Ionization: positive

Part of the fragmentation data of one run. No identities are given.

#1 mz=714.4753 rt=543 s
m/e	rel_int
714.475	1000
309.279	309
711.524	200
712.968	122
147.115	115
710.658	115
711.573	108
291.151	106
657.428	99
712.126	99

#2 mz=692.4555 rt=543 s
m/e	rel_int
692.463	1000
689.491	192
309.278	169
688.986	142
689.978	124
308.264	121
323.261	119
324.261	103
307.264	94
342.742	94

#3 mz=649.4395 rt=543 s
m/e	rel_int
649.448	1000
647.413	225
646.499	208
481.253	202
264.269	173
647.484	169
373.249	163
259.163	137
646.386	117
117.098	114

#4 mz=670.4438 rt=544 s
m/e	rel_int
670.443	1000
668.406	131
295.127	115
655.434	112
666.721	112
668.331	107
307.268	103
667.969	103
170.030	100
666.937	95

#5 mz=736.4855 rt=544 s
m/e	rel_int
736.485	1000
309.275	182
733.500	177
734.820	102
732.239	98
734.508	98
732.501	96
734.960	90
283.254	86
733.978	86

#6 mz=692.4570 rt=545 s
m/e	rel_int
692.457	1000
117.090	108
309.283	101
324.261	100
311.294	85
525.351	77
137.111	71
688.961	71
253.102	65
689.389	65

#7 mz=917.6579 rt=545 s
m/e	rel_int
917.656	1000
915.614	330
914.680	174
914.575	169
914.118	147
913.585	145
915.276	140
914.967	122
916.055	114
833.582	111

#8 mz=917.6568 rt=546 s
m/e	rel_int
917.650	1000
913.609	417
914.614	411
915.107	274
915.625	254
309.281	175
915.528	160
310.284	152
914.547	152
916.109	134

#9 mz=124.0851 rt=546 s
m/e	rel_int
124.086	1000
84.052	22
121.964	13
83.049	8
82.937	8

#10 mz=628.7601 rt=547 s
m/e	rel_int
628.759	1000
626.419	412
626.915	353
624.463	172
625.467	169
159.136	165
626.564	161
319.189	153
309.278	141
626.467	141

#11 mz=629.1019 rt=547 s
m/e	rel_int
629.096	1000
627.419	649
626.410	178
319.189	161
186.127	146
409.266	136
117.088	131
215.142	129
275.180	124
626.931	114

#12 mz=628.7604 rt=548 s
m/e	rel_int
628.758	1000
626.426	177
625.065	129
117.089	123
626.925	119
626.321	115
305.876	92
353.246	92
545.365	77
311.177	71

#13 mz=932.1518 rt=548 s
m/e	rel_int
932.148	1000
930.643	318
929.648	261
928.632	230
117.089	160
930.158	129
845.048	127
847.045	127
929.116	118
283.262	112

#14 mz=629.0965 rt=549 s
m/e	rel_int
629.092	1000
627.444	300
626.426	273
627.299	195
626.914	177
285.990	158
445.276	139
627.372	130
117.085	115
228.817	115

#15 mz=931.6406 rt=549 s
m/e	rel_int
931.645	1000
929.659	139
929.615	97
930.119	88
927.634	84
928.608	82
880.937	78
928.657	78
929.160	76
468.845	73

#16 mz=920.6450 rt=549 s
m/e	rel_int
918.974	1000
175.131	908
101.096	862
918.590	805
99.076	667
917.647	644
244.160	598
918.675	586
918.106	575
302.208	517

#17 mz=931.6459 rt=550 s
m/e	rel_int
931.641	1000
929.685	129
929.164	68
847.576	61
437.231	53
331.234	52
848.036	51
927.634	50
928.594	50
881.270	48

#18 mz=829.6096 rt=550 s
m/e	rel_int
829.601	1000
826.553	311
826.044	272
825.552	235
827.052	126
827.564	122
827.666	111
827.984	105
215.142	81
415.260	76

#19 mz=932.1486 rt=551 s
m/e	rel_int
932.146	1000
930.638	351
929.679	156
847.546	125
929.166	108
930.287	82
848.075	63
928.676	63
309.284	58
929.077	56

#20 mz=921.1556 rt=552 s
m/e	rel_int
917.129	1000
919.638	751
917.616	585
115.074	458
918.616	431
919.300	403
273.188	376
117.089	354
838.555	309
918.697	276

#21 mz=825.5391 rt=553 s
m/e	rel_int
825.546	1000
823.534	436
821.606	274
309.276	219
823.596	213
307.273	207
746.502	171
99.080	162
117.090	146
822.535	137

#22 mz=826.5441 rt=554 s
m/e	rel_int
826.555	1000
309.278	564
823.553	531
823.061	522
822.532	382
824.566	370
824.640	313
173.115	276
822.594	276
825.011	259

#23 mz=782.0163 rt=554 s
m/e	rel_int
782.017	1000
780.039	498
307.260	423
778.540	339
117.091	307
778.593	296
309.273	244
680.111	244
780.478	233
137.100	196

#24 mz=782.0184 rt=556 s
m/e	rel_int
782.015	1000
108.086	252
779.514	230
311.290	190
307.264	184
309.289	160
779.016	160
175.132	157
101.096	141
291.221	135

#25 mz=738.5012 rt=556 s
m/e	rel_int
738.490	1000
309.282	545
736.521	511
735.535	414
307.274	407
735.488	393
311.289	386
736.993	317
735.016	311
512.136	297

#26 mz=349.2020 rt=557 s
m/e	rel_int
333.208	1000
347.188	871
347.223	718
315.183	615
347.130	538
336.213	513
329.064	487
291.144	461
267.052	436
347.259	436

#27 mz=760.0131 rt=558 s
m/e	rel_int
760.011	1000
757.542	229
758.001	144
757.876	125
757.843	120
757.160	113
758.042	109
311.262	95
311.295	90
674.367	88

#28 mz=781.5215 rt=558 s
m/e	rel_int
781.516	1000
117.091	349
307.260	319
779.546	206
778.494	197
99.078	185
311.299	185
175.133	179
749.486	140
309.288	131

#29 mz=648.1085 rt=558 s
m/e	rel_int
648.109	1000
645.488	135
644.931	114
301.203	111
645.401	110
99.077	105
387.243	91
186.124	87
157.110	79
233.178	77

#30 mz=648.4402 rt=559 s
m/e	rel_int
648.441	1000
645.473	185
227.808	113
175.135	107
646.384	102
273.183	88
640.782	88
622.486	80
185.119	77
621.416	75

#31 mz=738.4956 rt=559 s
m/e	rel_int
738.493	1000
735.521	264
311.297	162
250.182	149
175.137	132
309.287	132
693.358	132
159.082	128
736.526	125
699.465	122

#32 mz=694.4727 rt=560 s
m/e	rel_int
694.474	1000
692.476	544
135.116	309
190.903	294
646.649	265
108.085	257
325.268	257
273.174	250
286.859	250
308.206	243

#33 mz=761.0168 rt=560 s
m/e	rel_int
759.502	1000
761.017	457
311.294	243
309.273	182
758.497	169
758.541	153
758.003	135
684.393	111
307.256	108
759.368	103

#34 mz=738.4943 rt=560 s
m/e	rel_int
738.495	1000
736.490	191
735.506	146
736.598	126
309.277	121
307.269	106
601.496	94
736.164	94
311.294	92
420.341	87

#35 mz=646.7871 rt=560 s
m/e	rel_int
644.447	1000
643.467	549
555.365	487
644.935	487
645.184	407
506.355	354
157.106	345
644.062	345
361.232	327
264.251	319

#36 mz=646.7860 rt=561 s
m/e	rel_int
643.931	1000
554.369	741
643.454	588
117.091	541
586.396	529
600.544	494
638.523	494
312.722	482
644.949	482
115.075	459

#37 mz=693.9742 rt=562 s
m/e	rel_int
693.974	1000
692.470	740
190.903	405
692.224	351
487.302	343
309.277	328
692.020	320
200.103	298
690.487	298
631.424	290

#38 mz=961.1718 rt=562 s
m/e	rel_int
961.171	1000
959.639	140
957.660	107
958.694	102
959.121	96
958.152	88
115.084	84
804.021	81
311.299	77
951.669	77

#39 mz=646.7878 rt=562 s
m/e	rel_int
644.685	1000
244.162	467
644.429	458
644.464	458
645.197	417
644.935	383
273.183	358
482.806	350
643.451	350
643.106	342

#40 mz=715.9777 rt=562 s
m/e	rel_int
715.977	1000
713.450	442
713.977	384
486.800	370
712.996	290
713.560	290
309.288	241
713.518	237
99.043	161
99.076	161

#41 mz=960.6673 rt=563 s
m/e	rel_int
960.663	1000
958.651	85
956.651	83
957.675	62
818.901	57
787.431	55
946.073	53
311.218	52
957.146	52
957.628	52

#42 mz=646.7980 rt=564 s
m/e	rel_int
644.479	1000
644.974	496
643.512	366
644.683	366
221.076	325
491.241	325
447.299	293
156.058	276
176.141	276
257.170	276

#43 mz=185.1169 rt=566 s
m/e	rel_int
185.113	1000
132.965	128
116.945	112
127.974	106
160.953	74
121.064	59
114.958	53
75.945	51

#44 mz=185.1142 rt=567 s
m/e	rel_int
185.114	1000
126.970	158
114.958	105
171.956	86
145.965	78
161.968	78
118.961	64
173.042	64
133.048	56
170.965	51

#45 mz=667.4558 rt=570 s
m/e	rel_int
667.457	1000
247.157	162
665.348	162
664.471	157
665.422	141
233.177	139
524.838	118
157.102	116
665.394	112
311.287	105

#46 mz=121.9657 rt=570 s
m/e	rel_int
121.966	1000
96.081	63
106.062	44
80.939	39

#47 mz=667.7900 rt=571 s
m/e	rel_int
667.791	1000
117.092	202
665.456	169
666.206	145
665.956	104
247.828	93
186.123	91
311.299	84
664.465	83
447.282	72

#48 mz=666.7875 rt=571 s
m/e	rel_int
666.781	1000
664.721	319
196.072	280
664.441	269
383.156	247
244.161	220
266.849	209
505.332	203
311.291	198
186.124	187

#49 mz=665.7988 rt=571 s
m/e	rel_int
663.521	1000
607.385	879
642.736	793
293.195	776
115.078	741
663.479	638
662.451	621
99.077	586
311.293	552
79.062	535

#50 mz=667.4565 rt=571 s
m/e	rel_int
667.451	1000
214.136	98
247.831	77
664.468	77
665.451	72
664.335	51
665.495	50
175.129	49
275.175	49
207.176	48

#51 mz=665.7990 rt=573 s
m/e	rel_int
663.459	1000
117.091	886
186.127	648
663.506	614
662.431	534
249.841	489
619.404	466
545.377	455
613.773	455
633.444	455

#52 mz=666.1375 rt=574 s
m/e	rel_int
663.463	1000
117.087	905
215.145	895
273.189	632
244.159	621
233.181	610
496.331	568
506.342	537
351.979	484
439.197	453

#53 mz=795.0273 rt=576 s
m/e	rel_int
795.030	1000
791.557	389
791.077	314
792.075	222
792.526	194
792.594	194
123.075	187
371.255	182
247.156	179
792.992	163

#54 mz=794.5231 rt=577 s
m/e	rel_int
794.522	1000
790.573	213
791.581	175
791.082	153
177.118	144
513.346	141
186.125	137
247.831	134
117.088	125
728.490	122

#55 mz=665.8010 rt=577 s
m/e	rel_int
663.425	1000
311.295	977
255.161	933
660.825	866
244.164	844
357.183	778
495.256	778
476.856	733
663.181	733
351.224	711

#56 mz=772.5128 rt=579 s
m/e	rel_int
772.513	1000
768.844	566
770.002	419
83.086	363
688.985	315
697.614	308
770.591	308
770.558	238
769.585	231
730.336	224

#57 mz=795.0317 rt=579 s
m/e	rel_int
795.026	1000
791.588	520
792.633	295
623.469	285
792.053	265
447.298	175
517.864	160
735.792	160
308.258	155
649.406	155

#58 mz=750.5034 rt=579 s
m/e	rel_int
750.498	1000
747.543	295
747.047	219
748.027	133
748.504	95
631.301	88
680.481	88
510.316	86
385.291	83
157.012	81

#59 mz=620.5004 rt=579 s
m/e	rel_int
540.006	1000
393.972	476
475.993	447
558.015	441
331.954	414
477.989	378
413.976	374
245.936	342
247.934	324
274.931	276

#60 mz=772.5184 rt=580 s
m/e	rel_int
772.515	1000
769.520	194
307.259	115
655.621	100
769.841	100
665.445	97
769.273	94
307.125	91
686.144	88
368.817	82
